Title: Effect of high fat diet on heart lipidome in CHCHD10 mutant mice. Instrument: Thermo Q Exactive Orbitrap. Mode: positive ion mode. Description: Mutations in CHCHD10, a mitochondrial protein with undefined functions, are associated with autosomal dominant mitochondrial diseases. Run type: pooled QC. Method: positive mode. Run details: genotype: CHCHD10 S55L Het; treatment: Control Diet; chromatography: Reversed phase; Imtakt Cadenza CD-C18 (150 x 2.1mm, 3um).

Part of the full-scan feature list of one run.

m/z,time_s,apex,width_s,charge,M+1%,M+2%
750.5567,1226,1.6e6,13,-,-,-
707.4994,1226,5.8e5,14,-,-,-
738.5791,1226,5.2e5,4,-,-,-
854.6597,1227,2.7e6,15,1,54,16
842.5416,1227,5.3e5,6,-,-,-
916.6763,1228,3.4e6,8,1,68,23
877.6851,1228,5.7e5,12,-,-,-
802.5722,1230,6.6e6,10,1,55,-
826.5701,1230,5.1e6,12,1,59,-
850.6274,1230,1.2e6,16,-,-,-
742.5730,1230,9.7e5,7,1,57,-
627.5326,1230,6.1e5,16,-,-,-
735.6590,1230,5.5e5,23,-,-,-
824.5536,1230,5.4e5,10,-,-,-
770.6021,1231,2.3e6,11,1,34,-
797.6210,1231,8.0e5,12,-,-,-
818.5435,1231,5.9e5,6,-,-,-
848.6131,1231,5.5e5,8,-,-,-
833.6525,1231,3.9e5,9,-,-,-
876.6821,1232,1.1e6,11,-,-,-
796.6188,1232,8.6e5,9,-,-,-
672.5542,1232,7.6e5,11,-,-,-
890.6609,1233,5.2e6,10,1,62,-
846.6324,1233,6.1e5,6,-,-,-
914.7209,1233,5.3e5,8,1,73,-
889.6460,1233,4.7e5,9,-,-,-
764.6390,1233,4.3e5,11,-,-,-
685.5788,1233,4.1e5,11,-,-,-
662.9473,1233,4.0e5,18,-,-,-
1181.0367,1235,8.0e6,8,1,72,29
593.5132,1235,6.1e6,10,1,43,13
1154.0732,1235,4.6e6,8,1,79,36
604.5055,1235,3.5e6,9,1,41,13
667.6693,1235,2.5e6,10,1,53,-
653.6534,1235,2.5e6,9,1,44,-
530.5288,1235,2.1e6,9,1,30,-
652.5847,1235,1.0e6,9,1,46,-
624.6018,1235,9.9e5,9,1,45,-
639.6372,1235,8.9e5,6,1,27,-
263.2362,1235,8.5e5,10,-,-,-
753.6349,1235,6.4e5,10,-,-,-
264.2677,1235,5.8e5,9,-,-,-
609.5925,1235,5.5e5,5,-,-,-
836.5437,1235,4.7e5,18,-,-,-
1132.0918,1236,1.9e6,8,1,93,31
493.4605,1236,7.4e5,16,-,-,-
664.5881,1237,3.4e6,9,1,45,-
678.6008,1237,1.6e6,10,1,56,-
844.5804,1237,1.2e6,9,1,49,-
962.7840,1237,8.9e5,9,-,-,-
752.6360,1237,7.3e5,15,-,-,-
652.6700,1237,6.1e5,9,-,-,-
338.3408,1237,5.4e5,11,-,-,-
692.6170,1237,5.2e5,6,-,-,-
728.6003,1237,4.3e5,15,-,-,-
972.7324,1238,4.3e6,9,1,55,21
618.5806,1238,3.4e6,10,1,55,-
600.5698,1238,2.4e6,9,1,48,-
550.6270,1238,2.2e6,11,1,55,-
748.5769,1238,1.7e6,20,-,-,-
792.5887,1238,9.2e5,11,-,-,-
646.5232,1238,9.1e5,22,-,-,-
698.5919,1238,7.8e5,14,1,72,-
684.5762,1238,6.6e5,17,-,-,-
392.2869,1238,5.2e5,12,-,-,-
826.6618,1240,3.8e6,16,1,56,-
994.7132,1240,2.1e6,7,1,57,-
538.5183,1240,4.6e5,6,-,-,-
778.6516,1240,4.3e5,18,-,-,-
624.2347,1241,5.4e6,9,-,-,-
712.5857,1241,4.3e6,15,1,54,41
625.2359,1241,3.6e6,9,1,58,25
1180.0893,1241,2.1e6,9,1,85,-
556.5443,1241,1.5e6,7,-,-,-
1158.1070,1241,1.1e6,6,1,103,-
650.6172,1241,9.3e5,6,-,-,-
717.5412,1241,8.5e5,14,1,73,70
665.6533,1241,7.1e5,6,-,-,-
598.5756,1241,4.3e5,7,-,-,-
1121.9939,1241,4.2e5,7,-,-,-
784.5818,1242,7.6e6,5,1,51,-
630.5207,1242,3.3e6,7,1,42,23
693.6849,1242,3.0e6,7,1,45,-
782.5665,1242,2.9e6,6,1,42,-
744.6242,1242,2.7e6,13,1,70,-
1184.1232,1242,2.1e6,5,1,89,-
679.6701,1242,2.0e6,7,1,46,-
828.5864,1242,1.8e6,17,1,42,-
820.5815,1242,1.5e6,10,1,52,-
691.5248,1242,1.4e6,7,1,62,-
720.6166,1242,1.4e6,11,-,-,-
666.5123,1242,9.5e5,5,-,-,-
667.5249,1242,6.7e5,13,-,-,-
383.3298,1242,5.0e5,31,-,-,-
779.6526,1242,4.9e5,8,-,-,-
823.6382,1242,4.4e5,11,-,-,-
724.6053,1242,3.8e5,11,-,-,-
968.6977,1243,2.0e6,6,-,-,-
707.4999,1243,7.7e5,5,-,-,-
892.6765,1245,7.9e6,10,1,65,22
946.7161,1245,5.5e6,10,1,67,28
774.6566,1245,2.7e6,25,-,-,-
644.5955,1245,2.3e6,10,1,49,-
626.5863,1245,1.2e6,8,1,54,-
800.6499,1246,5.1e6,6,1,62,13
1022.7476,1246,1.3e6,5,-,-,-
918.6915,1246,6.0e5,8,-,-,-
746.6030,1247,2.3e6,14,1,61,-
828.6875,1247,1.9e6,15,1,50,-
803.5740,1247,1.3e6,8,-,-,-
768.5871,1247,8.1e5,8,-,-,-
851.6362,1249,5.8e6,12,1,55,25
876.6814,1249,8.3e5,9,-,-,-
775.6678,1250,3.4e6,9,1,45,-
854.6027,1250,1.7e6,15,-,-,-
872.6345,1250,1.3e6,13,1,47,-
874.6965,1250,6.0e5,8,-,-,-
552.6068,1251,7.7e6,12,1,44,6
1191.7780,1251,7.2e6,12,1,73,28
819.6933,1251,2.4e6,10,1,59,-
1165.7629,1251,1.4e6,14,1,81,-
625.5175,1251,9.6e5,6,-,-,-
752.5922,1251,8.6e5,12,-,-,-
642.5444,1252,6.1e6,10,1,50,-
299.2573,1252,5.3e6,9,1,27,-
385.2727,1252,3.7e6,9,1,40,-
770.6495,1252,2.2e6,8,1,37,-
802.6767,1252,1.5e6,9,1,30,-
1182.7906,1252,1.3e6,16,1,74,-
603.5321,1252,1.1e6,18,-,-,-
346.3324,1254,6.8e6,9,1,21,-
604.5764,1254,3.7e6,9,-,-,-
668.5606,1254,2.8e6,12,1,44,-
588.5571,1254,2.3e6,8,1,50,-
645.5434,1254,1.4e6,13,-,-,-
648.5539,1254,1.3e6,9,-,-,-
569.5390,1254,1.1e6,11,-,-,-
345.3266,1254,7.3e5,5,-,-,-
732.5855,1255,7.6e6,16,1,50,15
839.6962,1255,4.3e6,11,1,59,-
846.6202,1255,3.2e6,13,1,43,60
754.5717,1255,9.9e5,16,-,-,-
825.6212,1256,8.6e6,11,1,45,23
706.5684,1256,1.7e6,17,1,48,-
388.3412,1256,1.5e6,188,-,-,-
598.5404,1256,1.3e6,11,-,-,-
896.6345,1256,6.8e5,17,-,-,-
626.5121,1258,1.6e6,13,-,-,-
810.1497,1258,5.8e5,7,-,-,-
732.6246,1259,2.1e6,21,1,47,-
755.5753,1259,6.3e5,12,-,-,-
751.5588,1259,5.0e5,6,-,-,-
996.7323,1260,2.1e6,12,1,69,-
762.6361,1260,1.6e6,10,1,53,-
904.6781,1262,1.1e6,7,1,54,-
996.3081,1262,7.7e5,11,1,93,65
1173.7665,1262,7.0e5,19,1,72,-
920.6400,1262,4.9e5,9,-,-,-
877.6381,1262,4.8e5,8,-,-,-
584.5233,1262,4.4e5,15,-,-,-
568.5653,1263,2.9e6,9,1,41,-
712.5840,1263,2.8e6,9,1,59,-
864.6442,1263,2.0e6,12,1,55,-
548.5392,1263,1.1e6,19,-,-,-
1022.7478,1263,7.8e5,11,1,77,-
894.6256,1263,7.6e5,11,-,-,-
796.6632,1263,5.5e5,13,1,59,-
590.5477,1263,5.4e5,5,-,-,-
604.5359,1263,4.2e5,8,-,-,-
610.1830,1263,4.0e5,22,-,-,-
1187.7461,1263,4.0e5,5,-,-,-
771.6350,1264,1.0e6,8,-,-,-
635.5398,1264,8.0e5,12,-,-,-
742.6161,1264,7.9e5,9,1,39,-
717.5412,1264,7.4e5,7,1,54,-
868.6065,1264,4.7e5,5,-,-,-
567.5530,1264,4.6e5,5,-,-,-
670.5754,1266,5.1e6,9,1,47,14
609.5231,1266,2.2e6,9,-,-,-
675.5310,1266,1.8e6,9,1,48,-
665.4887,1266,1.5e6,11,1,38,18
615.4950,1266,9.6e5,21,1,49,-
738.6231,1266,9.3e5,12,1,66,-
311.2362,1266,9.0e5,9,-,-,-
600.5197,1266,5.3e5,11,-,-,-
1050.7705,1266,5.2e5,12,-,-,-
809.5858,1266,5.2e5,8,-,-,-
752.5936,1266,4.4e5,5,-,-,-
649.5154,1267,5.2e6,11,1,53,8
653.5497,1267,5.0e6,12,1,46,9
707.4995,1267,3.9e6,9,1,45,-
800.6151,1267,3.2e6,11,-,-,-
669.5440,1267,1.9e6,9,1,40,-
341.3042,1267,1.9e6,11,1,27,-
641.5105,1267,1.8e6,20,1,46,-
850.6302,1267,1.7e6,12,-,-,-
902.6980,1267,1.5e6,9,1,54,-
828.6464,1267,1.5e6,11,1,55,-
878.6977,1267,1.3e6,11,1,52,-
918.6929,1267,7.0e5,12,1,55,-
